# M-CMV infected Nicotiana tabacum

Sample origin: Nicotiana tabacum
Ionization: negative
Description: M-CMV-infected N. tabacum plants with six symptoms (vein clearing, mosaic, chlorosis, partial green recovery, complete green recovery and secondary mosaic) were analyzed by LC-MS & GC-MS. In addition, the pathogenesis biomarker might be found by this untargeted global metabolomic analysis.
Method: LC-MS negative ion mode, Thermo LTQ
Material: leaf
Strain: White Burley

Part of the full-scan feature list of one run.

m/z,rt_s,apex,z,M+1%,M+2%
721.7,355,2.8e4,-,-,-
447.6,355,1.6e4,-,-,-
845.7,355,1.1e4,-,-,-
372.8,355,8.0e3,-,-,-
738.7,355,5.5e3,1,46,-
354.6,355,5.3e3,-,-,-
909.4,355,5.2e3,-,-,-
570.1,355,1.1e4,1,29,-
762.7,355,5.7e3,-,-,-
480.4,356,1.2e5,1,35,6
542.0,356,1.0e4,1,37,-
396.4,356,8.5e3,1,43,26
556.2,356,7.8e3,1,24,-
297.4,356,6.6e3,1,30,-
638.6,356,5.9e3,-,-,-
821.7,356,5.9e3,1,53,-
353.5,356,5.8e3,-,-,-
667.7,356,4.8e3,-,-,-
847.8,356,4.4e3,-,-,-
383.5,356,1.3e4,-,-,-
736.7,356,9.3e3,-,-,-
636.8,356,5.7e3,-,-,-
752.7,356,5.0e3,-,-,-
873.6,357,1.8e4,-,-,-
870.7,357,1.1e4,-,-,-
737.7,357,1.0e4,-,-,-
695.6,357,1.3e4,1,47,-
765.6,358,5.4e3,1,58,-
872.3,359,1.2e4,-,-,-
599.4,359,9.0e3,1,37,19
719.6,359,3.3e4,-,-,-
743.6,359,3.2e4,1,56,-
917.5,359,6.3e3,-,-,-
501.5,359,5.3e3,1,38,22
837.6,360,1.6e5,1,44,17
747.3,360,7.3e4,1,51,19
720.6,360,1.5e4,-,-,-
279.4,360,8.8e3,1,30,-
731.7,360,5.3e3,-,-,-
797.7,360,5.1e3,1,54,24
